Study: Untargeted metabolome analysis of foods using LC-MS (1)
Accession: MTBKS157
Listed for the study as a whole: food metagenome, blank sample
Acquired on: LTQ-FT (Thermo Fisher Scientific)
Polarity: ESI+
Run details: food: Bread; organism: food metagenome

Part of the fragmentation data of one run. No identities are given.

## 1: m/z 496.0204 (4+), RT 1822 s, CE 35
very strong: 617.2332
strong: 465.4138 / 483.1468
medium: 487.2163 / 574.2457 / 536.1567 / 618.2792 / 611.3344 / 422.4425 / 697.5033 / 698.1087 / 472.2447 / 633.4898
weak: 478.4467

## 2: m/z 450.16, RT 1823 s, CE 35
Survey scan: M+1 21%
very strong: 270.9903
strong: 432.2337 / 436.5081 / 437.8285
medium: 431.1427 / 440.0700 / 415.1576 / 394.3391 / 422.5130 / 432.9995 / 418.4665 / 350.4066 / 440.7468 / 446.4132

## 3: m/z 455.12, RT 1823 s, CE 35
very strong: 293.0714
medium: 444.9477 / 446.0012 / 437.2948 / 443.8875 / 424.1792 / 436.3362 / 439.3920 / 294.2538 / 434.3147 / 427.5224 / 395.7623 / 409.2879
weak: 446.8972

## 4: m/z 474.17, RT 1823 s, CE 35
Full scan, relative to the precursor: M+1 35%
very strong: 327.1525
strong: 345.1859 / 456.1385
medium: 461.4397 / 462.4180 / 458.1947 / 440.8411
weak: 433.2341 / 447.2076 / 430.3076 / 328.1241 / 357.4319 / 428.2570 / 434.7959

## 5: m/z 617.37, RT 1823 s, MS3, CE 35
very strong: 574.3213 / 605.4413
strong: 608.3474
medium: 579.8613 / 584.3199 / 568.4579 / 606.2059 / 530.0084 / 547.0829 / 575.2689 / 538.6227 / 526.3012 / 536.5488 / 578.6135

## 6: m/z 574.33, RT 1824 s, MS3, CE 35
very strong: 536.3926 / 561.0710
medium: 562.9078 / 523.1948

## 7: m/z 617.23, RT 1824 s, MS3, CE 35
very strong: 605.7563 / 607.9116 / 574.4904
strong: 538.5519 / 584.5294 / 509.1604
medium: 540.9581 / 580.6893 / 416.8947 / 535.9650 / 596.3696 / 520.7571 / 546.5425 / 602.1387

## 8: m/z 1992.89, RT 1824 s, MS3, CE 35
very strong: 1881.8792 / 1967.8552 / 1972.5598 / 1860.4866
strong: 1987.1890 / 1975.6892 / 1939.1736
medium: 1835.0542 / 1973.4871 / 1789.0369 / 1956.3311 / 1905.8899 / 1957.5649 / 1963.1560

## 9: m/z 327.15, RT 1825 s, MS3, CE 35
very strong: 284.1606 / 259.1150
strong: 252.1495
medium: 243.2174 / 195.1889 / 132.0799
weak: 271.3201 / 299.1209 / 230.3567 / 241.9290 / 133.9261 / 183.1825 / 202.1979 / 270.4862

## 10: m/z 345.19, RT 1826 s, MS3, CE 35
very strong: 327.1761
weak: 208.3825

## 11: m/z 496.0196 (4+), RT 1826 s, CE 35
very strong: 617.3116
strong: 465.4717 / 422.4816 / 487.3445
medium: 483.3540 / 574.1763 / 536.2935 / 697.6053 / 611.6699 / 1940.4856 / 1957.3595 / 1883.8572 / 1949.9132 / 480.5741

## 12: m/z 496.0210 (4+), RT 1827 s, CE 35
very strong: 617.2736
strong: 1977.3201 / 574.1187
medium: 487.2655 / 465.5804 / 1947.8469 / 483.1464 / 611.4499 / 422.4673 / 536.1879 / 697.7259 / 1974.7682 / 1943.8280 / 463.0845

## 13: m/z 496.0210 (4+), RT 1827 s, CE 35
very strong: 617.2392
strong: 487.4833 / 465.4179 / 1981.9935 / 1897.0648 / 1961.7385
medium: 536.2817 / 618.0205 / 1943.7926 / 574.1478 / 422.5733 / 483.1624 / 1970.6295 / 697.6747

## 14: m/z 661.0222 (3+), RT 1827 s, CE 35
very strong: 1981.7542 / 1935.0394 / 1931.2991 / 1954.1547
strong: 617.3534 / 926.4568 / 1890.9032 / 927.2720 / 1981.0399 / 919.0342 / 803.8364 / 1885.4647 / 925.5363 / 1814.9514

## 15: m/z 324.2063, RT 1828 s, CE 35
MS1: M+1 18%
very strong: 268.1337
weak: 212.0346 / 318.3851 / 268.7706 / 234.1396

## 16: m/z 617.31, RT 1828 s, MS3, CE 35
very strong: 584.1120 / 574.7864 / 607.6511 / 606.1451
strong: 573.4491 / 579.3464 / 588.1998 / 605.2512 / 568.5020 / 536.2396 / 603.1717
medium: 520.4905 / 558.8475 / 596.8305

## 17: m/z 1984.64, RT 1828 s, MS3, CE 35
very strong: 1974.6311 / 1968.8569 / 1980.6648 / 1977.0037 / 1961.3362
strong: 1914.4988 / 1952.4072 / 1978.3118
medium: 1805.5276 / 1973.8455 / 1920.4050 / 1966.1201 / 1811.5149 / 1915.7122

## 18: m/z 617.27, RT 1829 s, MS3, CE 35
very strong: 605.3615 / 579.3969 / 574.4794
strong: 607.9914 / 602.2744 / 584.0272 / 555.2155 / 564.8652 / 573.7333 / 570.3532
medium: 546.6924 / 516.4641 / 529.0209 / 583.2684

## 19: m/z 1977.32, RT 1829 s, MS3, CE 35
very strong: 1952.5066 / 1915.4128 / 1967.7600
strong: 1953.4563 / 1954.5417 / 1853.5088
medium: 1966.1226 / 1944.2112 / 1900.6936 / 1933.8459 / 1876.8684 / 1974.8923 / 1960.1426 / 1842.4180

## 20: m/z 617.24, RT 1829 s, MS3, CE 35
very strong: 605.6732 / 608.2839 / 574.7118
strong: 573.7352 / 568.6000 / 578.7181 / 579.5837 / 602.4347 / 565.0283 / 560.9761
medium: 584.0959 / 231.0790 / 591.7505 / 498.7036

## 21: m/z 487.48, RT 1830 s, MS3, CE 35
very strong: 479.3824 / 459.1422 / 446.7381 / 402.2762
strong: 453.8763 / 413.0249 / 277.9289 / 480.9712 / 456.5630 / 422.8190 / 347.4200 / 342.2115 / 386.8719 / 465.5027

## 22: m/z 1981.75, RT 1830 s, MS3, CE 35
very strong: 1900.1262
strong: 1953.7043 / 1905.3972 / 1927.2515 / 1965.8171 / 1976.6367 / 1964.8706
medium: 1978.2129 / 1932.1316 / 1765.4802 / 1896.8867 / 1939.7700 / 1978.9705
weak: 1852.1973

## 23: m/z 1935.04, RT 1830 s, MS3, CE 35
very strong: 1857.9070
strong: 1817.7156 / 1869.2502 / 1909.0422
medium: 1873.2556 / 1919.3293 / 1894.0005 / 1864.9707 / 1734.2637 / 1905.9089 / 1907.3057 / 1701.8142 / 1904.9089 / 1921.6653

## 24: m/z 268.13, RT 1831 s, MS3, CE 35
very strong: 212.0594
medium: 252.2091
weak: 184.0239

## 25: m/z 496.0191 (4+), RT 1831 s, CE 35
very strong: 617.3378
strong: 465.4290
medium: 487.3712 / 574.2100 / 483.2603 / 422.4822 / 536.3207 / 697.6936 / 611.1967 / 1980.8737 / 618.6152 / 1925.1389 / 611.9004 / 1971.7445

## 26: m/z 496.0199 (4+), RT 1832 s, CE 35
very strong: 617.3600
strong: 1975.1139 / 1977.9379 / 465.3377 / 1937.3612
medium: 536.3031 / 1933.1134 / 483.2321 / 422.5471 / 574.3915 / 611.4272 / 1903.1842 / 618.7301 / 1909.2684

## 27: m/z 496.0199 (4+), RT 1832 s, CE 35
very strong: 617.3619 / 1933.7843
strong: 1914.2592
medium: 465.5480 / 422.6041 / 487.3915 / 574.2713 / 536.1226 / 488.0308 / 1917.6228 / 1924.8676 / 483.3217 / 618.2678 / 1925.5299

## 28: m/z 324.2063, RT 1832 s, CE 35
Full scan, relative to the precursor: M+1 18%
very strong: 268.1580
weak: 212.1179

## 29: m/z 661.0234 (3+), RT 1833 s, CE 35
very strong: 1920.9226
strong: 1941.2213 / 1916.6903
medium: 1968.6576 / 927.3607 / 1977.9613 / 860.7781 / 1844.3694 / 649.3038 / 925.2258 / 858.7395 / 1927.1893 / 1975.5085 / 747.0422

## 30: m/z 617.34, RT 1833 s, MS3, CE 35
very strong: 605.6641 / 574.4708 / 579.3318
strong: 608.1334 / 520.6927
medium: 529.7864 / 602.3196 / 568.1265 / 570.0144 / 546.6412 / 565.4484 / 584.2980 / 554.8015 / 585.5663

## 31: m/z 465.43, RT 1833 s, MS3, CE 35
very strong: 453.9583 / 417.0572 / 422.8274
strong: 388.5158 / 413.5145 / 419.8111 / 365.9514 / 445.1426 / 456.1224
medium: 447.8967 / 454.8896 / 431.3991 / 357.0582 / 396.2287

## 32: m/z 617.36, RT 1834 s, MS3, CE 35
very strong: 605.5615 / 574.5482 / 579.5938
strong: 564.4130 / 584.1317 / 599.7780 / 541.3759 / 546.3455 / 606.8163 / 535.4612 / 554.7743 / 357.2158 / 294.3414 / 560.7872

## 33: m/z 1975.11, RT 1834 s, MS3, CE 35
very strong: 1970.2717 / 1973.2400
strong: 1944.6235
medium: 1872.6843 / 1899.9299 / 1887.1326 / 1907.5872 / 1971.3667 / 1968.8914 / 1965.2097 / 1874.2251 / 1835.4883 / 1881.4875 / 1941.1550

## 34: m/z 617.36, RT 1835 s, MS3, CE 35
very strong: 605.8334
strong: 579.2894 / 574.9859 / 584.4095 / 603.4962 / 608.5175
medium: 585.1822 / 602.2238 / 529.9813 / 521.0524 / 579.9232 / 454.1875 / 601.3024 / 558.3376

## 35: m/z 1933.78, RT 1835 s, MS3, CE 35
very strong: 1918.0510
medium: 1883.7556 / 1914.5625 / 1821.2991 / 1820.1987 / 1893.5996 / 1911.2107 / 1906.8245
weak: 1903.0198 / 1889.2444 / 1900.4268 / 1797.8594 / 1807.7842 / 1919.8867

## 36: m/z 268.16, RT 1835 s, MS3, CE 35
very strong: 212.0502
medium: 252.2032
weak: 184.3240

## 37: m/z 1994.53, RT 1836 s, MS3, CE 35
very strong: 1988.2539
strong: 1960.8337 / 1982.2542
medium: 1983.7651 / 1956.0559 / 1905.3904 / 1873.4153 / 1904.2258 / 1964.0847 / 1983.0945 / 1887.7874
weak: 1970.7009 / 1988.9468 / 1727.9185

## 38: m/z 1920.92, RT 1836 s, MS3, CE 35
very strong: 1914.0281 / 1863.1514 / 1875.2649
strong: 1855.3025
medium: 1796.6912 / 1823.9431 / 1892.9290 / 1876.2749 / 1777.9224 / 1908.9497 / 1890.9250 / 1864.3833
weak: 1856.1406 / 1880.0469

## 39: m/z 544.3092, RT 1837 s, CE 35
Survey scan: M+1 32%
very strong: 374.2715 / 398.1995
strong: 370.1286 / 526.2189 / 261.2471
medium: 530.6773 / 533.3719 / 509.4006 / 500.9688 / 341.0847 / 461.8671 / 285.0455 / 481.7492 / 536.1118

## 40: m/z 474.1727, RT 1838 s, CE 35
very strong: 327.2466
strong: 456.1353 / 345.2346
weak: 463.1087 / 465.4192 / 430.0912 / 460.3897 / 461.1407 / 431.8615 / 463.8425 / 462.1271 / 436.2525 / 445.4433 / 428.1015

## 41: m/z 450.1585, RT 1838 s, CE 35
very strong: 271.0426
strong: 335.1792
medium: 432.3557 / 440.5308 / 415.0237 / 437.7574 / 431.1953 / 439.2241 / 433.7393 / 215.1111
weak: 441.2987 / 428.0149 / 435.7144 / 411.7093

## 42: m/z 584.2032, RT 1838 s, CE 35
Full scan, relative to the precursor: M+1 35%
very strong: 454.1293 / 325.2195
strong: 572.4778 / 566.4636
medium: 570.9715 / 436.3474 / 551.3719 / 455.2875 / 557.9451 / 565.4725 / 574.1733 / 547.4060 / 564.2847 / 569.2040

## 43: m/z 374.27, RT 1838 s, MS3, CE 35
very strong: 204.1179
strong: 261.2062 / 356.2644 / 357.2633
medium: 187.0698 / 147.0060 / 170.1207 / 175.1958
weak: 312.6254 / 271.2247 / 339.0142 / 228.1222 / 168.9125 / 327.9821

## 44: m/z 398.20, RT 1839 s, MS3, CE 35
very strong: 370.1589 / 285.1763
medium: 299.1571 / 257.3949 / 355.1571 / 380.1673
weak: 243.7895 / 353.0648 / 340.7776 / 295.9249 / 147.0547

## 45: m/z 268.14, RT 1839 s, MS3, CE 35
very strong: 212.0616
medium: 252.2344
weak: 165.9277

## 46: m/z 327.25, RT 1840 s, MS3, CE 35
very strong: 284.2103 / 259.1903
medium: 242.0784 / 252.1699 / 299.1382 / 132.0248 / 302.1268
weak: 243.2133 / 230.0269 / 216.2605 / 194.1069 / 285.1709 / 195.0253 / 152.0489

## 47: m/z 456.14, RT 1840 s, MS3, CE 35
very strong: 327.2520 / 428.3832
medium: 438.4344 / 345.1161 / 439.0661
weak: 167.1443

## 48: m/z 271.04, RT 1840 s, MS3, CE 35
very strong: 252.8834
medium: 165.0723 / 243.3265 / 183.1691 / 225.3326
weak: 193.0391

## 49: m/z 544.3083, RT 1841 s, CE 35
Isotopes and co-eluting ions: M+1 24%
very strong: 374.2064
strong: 398.2191 / 526.2661 / 533.1937
medium: 261.1531 / 341.1372 / 509.3065 / 284.9653 / 535.8962 / 370.3711 / 527.1976 / 529.7468 / 534.5771
weak: 507.9189

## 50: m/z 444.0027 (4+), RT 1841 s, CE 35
very strong: 665.1255
strong: 572.0626 / 223.2820 / 316.3536 / 549.8276 / 554.1260
medium: 562.8543 / 498.4061 / 656.2891 / 412.5360 / 563.6188 / 666.1722 / 435.1863 / 426.5159

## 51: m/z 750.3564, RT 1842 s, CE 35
very strong: 732.2945 / 696.3409
strong: 737.0257
medium: 687.6680 / 588.1057 / 721.3667 / 707.1432 / 702.6346 / 729.5462 / 727.1620 / 701.0590 / 581.3961 / 666.3541 / 698.5450

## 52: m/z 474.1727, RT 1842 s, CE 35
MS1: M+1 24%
very strong: 327.2366
strong: 345.0834 / 456.3865
weak: 455.7297 / 430.2561 / 441.3334 / 370.1761 / 427.8670 / 438.7854 / 461.6933 / 437.8535 / 452.9279 / 442.8973 / 384.1997

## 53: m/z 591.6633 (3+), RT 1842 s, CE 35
very strong: 580.1202 / 665.0833
strong: 574.2260 / 785.7525 / 744.4872 / 571.7273 / 817.4610 / 631.4782
medium: 572.7490 / 743.1537 / 786.6358 / 578.6140 / 671.4144 / 554.2132

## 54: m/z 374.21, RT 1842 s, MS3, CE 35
very strong: 356.3009 / 204.0513
strong: 187.0135 / 244.1925 / 146.9375
medium: 261.0970 / 312.4481 / 129.8469 / 271.1688 / 357.3770

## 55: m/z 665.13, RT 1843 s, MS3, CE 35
very strong: 656.5790 / 608.1880
strong: 571.6299 / 652.9099 / 634.0602 / 647.3424 / 591.2346 / 568.9216 / 600.1097 / 616.2120 / 552.3146 / 572.5286 / 582.4175
medium: 599.2899

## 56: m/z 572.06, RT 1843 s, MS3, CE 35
very strong: 515.8786 / 557.8668 / 553.9629
strong: 489.5411 / 562.9620 / 422.5934
medium: 541.0757 / 283.3123 / 506.2095 / 567.8032
weak: 563.6607 / 461.0413

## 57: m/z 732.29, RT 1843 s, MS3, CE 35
very strong: 588.2597 / 455.3309 / 356.2798 / 696.8499 / 663.0230 / 678.2742
strong: 533.4432 / 666.3614 / 482.4176 / 569.7728 / 628.4994 / 714.5445 / 717.1809
medium: 547.3826

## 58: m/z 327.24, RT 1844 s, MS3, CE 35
very strong: 284.1503 / 259.1183
medium: 252.1782 / 243.1495
weak: 203.2721 / 242.1121 / 270.3098 / 216.1265 / 302.0687 / 295.9470 / 132.0567 / 207.2061 / 285.5530 / 208.2148

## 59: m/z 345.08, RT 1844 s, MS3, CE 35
very strong: 327.3051

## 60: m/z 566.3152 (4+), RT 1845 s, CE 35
very strong: 702.1091 / 701.5073 / 1998.0853
strong: 658.6489 / 620.7647
medium: 1896.2426 / 1894.4441 / 695.8336 / 583.3671 / 557.8220 / 1996.8365 / 1991.5111 / 1945.3157 / 554.3985

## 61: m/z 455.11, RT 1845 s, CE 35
very strong: 293.1592
medium: 294.2162
weak: 414.0544 / 442.4203 / 431.4504 / 441.6711 / 407.1422 / 436.4274 / 275.9832 / 395.0744 / 418.1235 / 427.1154 / 335.0571 / 361.0422

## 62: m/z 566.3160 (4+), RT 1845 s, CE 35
very strong: 701.8176
medium: 583.1887 / 658.8643 / 620.7088 / 557.9453 / 553.4230 / 1998.2225 / 526.5766 / 550.8928 / 658.2385
weak: 695.7897 / 549.8963 / 1990.7438 / 431.7823

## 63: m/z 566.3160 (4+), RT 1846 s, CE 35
very strong: 1997.7933 / 701.7845
medium: 1993.1422 / 658.5836 / 1962.9701 / 620.8538 / 1999.2625 / 1924.1945 / 1973.5687 / 1975.8253 / 583.0264 / 1926.9666 / 526.6207 / 1967.2410

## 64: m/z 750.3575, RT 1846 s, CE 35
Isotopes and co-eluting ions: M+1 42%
very strong: 732.3830
strong: 696.3446 / 727.4397
medium: 731.7829 / 666.3670 / 729.9604 / 588.1884 / 714.1379 / 736.1158 / 734.8502 / 741.2178 / 734.2291 / 685.4296 / 694.7033

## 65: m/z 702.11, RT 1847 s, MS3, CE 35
very strong: 692.1918 / 583.0271 / 689.7634 / 664.1097 / 690.6828 / 686.9238
strong: 668.7320 / 642.9890 / 659.0462 / 621.0360 / 626.3694 / 355.3965 / 625.4070 / 652.4107

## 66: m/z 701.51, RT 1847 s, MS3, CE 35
very strong: 690.0455 / 664.0900 / 686.7691
strong: 653.2153 / 645.1088 / 658.7186 / 684.4171
medium: 519.4059 / 562.1815 / 607.2902 / 573.7405 / 648.9487 / 669.2455 / 657.2322

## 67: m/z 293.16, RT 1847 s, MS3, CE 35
very strong: 275.3586 / 221.9665

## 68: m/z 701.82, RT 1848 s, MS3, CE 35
very strong: 690.3454 / 668.8875 / 658.2175 / 692.3622
strong: 645.1942 / 664.6578 / 687.0129 / 658.8934 / 653.3254 / 663.7418 / 587.4736 / 693.0377 / 564.7993
medium: 638.0320

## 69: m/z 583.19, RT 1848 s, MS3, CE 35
very strong: 550.0832 / 573.4280 / 526.2662 / 567.8432
strong: 544.9940 / 391.3625 / 365.4920
medium: 540.1838 / 382.4427 / 539.5757 / 452.0279 / 424.4330 / 521.2288 / 494.4001

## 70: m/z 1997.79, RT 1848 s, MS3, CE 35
very strong: 1943.3127 / 1994.6082 / 1978.1824
strong: 1982.6890 / 1925.8650 / 1956.6628 / 1975.9836 / 1947.9531 / 1973.7451
medium: 1877.8503 / 1873.5972 / 1979.0264 / 1959.8130 / 1854.6548

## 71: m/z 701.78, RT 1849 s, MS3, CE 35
very strong: 689.7970
strong: 692.6198 / 625.7176 / 652.7661 / 647.0578 / 663.6540 / 686.8890
medium: 620.5941 / 631.0652 / 625.0974 / 643.0009 / 664.6124 / 494.5469 / 648.8696

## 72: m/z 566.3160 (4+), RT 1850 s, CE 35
very strong: 701.7603
strong: 1961.1859
medium: 620.6824 / 658.5665 / 583.0793 / 1910.6638 / 557.6823 / 526.5099 / 555.0645 / 551.0859
weak: 1941.2211 / 659.3411 / 431.9387 / 695.8182

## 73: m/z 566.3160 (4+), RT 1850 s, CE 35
very strong: 701.7487
strong: 1953.4540 / 1968.3265 / 620.6180
medium: 583.0143 / 555.3022 / 658.5936 / 1949.3024 / 553.3162 / 1948.2072 / 1995.5372 / 526.5209 / 1961.8905 / 550.6205

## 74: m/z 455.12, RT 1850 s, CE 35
very strong: 293.1588
medium: 418.1025 / 294.0052 / 437.9058 / 335.1605 / 366.4138 / 365.0951
weak: 434.0795 / 410.3744 / 370.0636 / 359.7525 / 439.3109 / 446.8023 / 413.2303

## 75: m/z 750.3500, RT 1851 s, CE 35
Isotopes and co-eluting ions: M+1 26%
very strong: 732.3381
strong: 696.5009
medium: 736.0518 / 647.9042 / 686.4639 / 606.3975 / 701.3572 / 725.7068 / 724.8826 / 665.7991 / 717.9207 / 563.2059 / 680.4133 / 455.0276

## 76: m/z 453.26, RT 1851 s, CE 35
very strong: 437.2427
medium: 380.4321 / 435.2925 / 443.8192 / 432.9889 / 430.3740 / 446.8338 / 444.9388 / 404.4088 / 432.0866 / 442.8316 / 423.8778 / 440.8720 / 357.0423

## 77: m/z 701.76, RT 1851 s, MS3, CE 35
very strong: 690.3283 / 686.5446 / 689.6382 / 659.0180 / 664.0818 / 687.3149 / 682.4968
strong: 645.3615 / 662.7659 / 647.1503 / 658.1981 / 692.1642 / 681.4548 / 684.0278

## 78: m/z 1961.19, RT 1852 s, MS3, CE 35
very strong: 1916.9575 / 1953.6460 / 1915.0959
strong: 1925.5715 / 1894.1399 / 1871.4304 / 1917.8796 / 1780.7324 / 1780.1306 / 1742.7703
medium: 1922.7156 / 1809.8459 / 1934.3545 / 1861.4775

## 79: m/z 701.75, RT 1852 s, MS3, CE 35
very strong: 657.8535 / 689.9504 / 663.6619
strong: 690.6085 / 686.3845 / 692.9516 / 647.0670 / 602.6239 / 664.2950 / 692.0788 / 668.5868
medium: 614.8192 / 630.9858 / 653.4232

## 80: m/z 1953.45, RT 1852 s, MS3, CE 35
very strong: 1905.8982 / 1936.8528
strong: 1944.2959 / 1931.7644 / 1945.0364 / 1887.1406 / 1889.7061 / 1922.4277
medium: 1950.5715 / 1917.3789 / 1781.6494 / 1782.7190 / 1943.6223 / 1934.2864

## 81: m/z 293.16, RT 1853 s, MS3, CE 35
very strong: 265.2347 / 248.6254
strong: 275.0580

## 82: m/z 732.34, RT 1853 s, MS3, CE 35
very strong: 696.3626
strong: 497.4142 / 588.2751 / 678.4744 / 677.4318 / 455.0915
medium: 599.1866 / 361.3311 / 700.6389 / 642.4429 / 606.1125 / 714.3759 / 484.2025 / 505.1057

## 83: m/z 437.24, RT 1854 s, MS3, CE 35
very strong: 412.7263 / 425.6698
medium: 423.0459 / 254.3683

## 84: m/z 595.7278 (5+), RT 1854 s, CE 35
very strong: 1999.8634
strong: 552.7321 / 1987.7491 / 1980.0564 / 546.6356
medium: 1989.8854 / 585.1743 / 581.5078 / 1949.0266 / 1962.5393 / 661.6667 / 578.7531 / 530.8779 / 583.7685

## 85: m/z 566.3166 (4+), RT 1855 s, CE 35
very strong: 701.6649
strong: 702.3350 / 1927.3309 / 658.7455 / 1975.1503 / 620.7072 / 1920.0608
medium: 1968.2385 / 582.9202 / 555.2244 / 551.0087 / 1941.6760 / 550.1369 / 1944.8302

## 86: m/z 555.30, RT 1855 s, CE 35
very strong: 487.1907 / 545.6470 / 541.5795 / 546.6570 / 543.5937
strong: 445.6676 / 544.4951 / 444.5223 / 533.9927 / 536.8984 / 522.0576 / 439.0189 / 481.4094 / 450.2723

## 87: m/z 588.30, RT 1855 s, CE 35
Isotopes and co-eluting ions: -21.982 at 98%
very strong: 455.3391
strong: 356.2253
medium: 577.2037 / 576.2543 / 579.1829 / 578.5396 / 553.5895 / 361.1884 / 567.5296 / 569.6384 / 454.7030 / 571.2806 / 499.0494 / 427.1590

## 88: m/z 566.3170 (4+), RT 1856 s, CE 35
very strong: 701.7902 / 1911.4176
strong: 1995.6418 / 620.6835 / 1965.5826 / 1949.5353
medium: 1981.9886 / 555.1008 / 658.9113 / 582.9799 / 550.9025 / 557.8817 / 1937.8478 / 1970.1285

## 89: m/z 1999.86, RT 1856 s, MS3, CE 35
very strong: 1966.6426 / 1914.1458 / 1956.2644 / 1970.5391
strong: 1995.4133 / 1810.6184 / 1975.1868 / 1952.7319 / 1997.5002 / 1942.0593 / 1928.4807
medium: 1969.7952 / 1988.8044 / 1981.2480

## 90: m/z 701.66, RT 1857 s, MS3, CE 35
very strong: 689.9302 / 658.8155
strong: 673.2790 / 664.0270 / 647.3725 / 645.0135 / 692.2968 / 652.7065 / 519.4724 / 668.7219 / 657.4180 / 662.2386 / 683.9786 / 593.4561

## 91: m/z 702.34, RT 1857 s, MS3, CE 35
very strong: 663.8259 / 625.5844
strong: 593.1580 / 690.1797 / 557.1022 / 652.5715
medium: 665.8981 / 668.9600 / 620.9417 / 639.2383 / 647.9523 / 511.3616 / 355.1483 / 684.6302
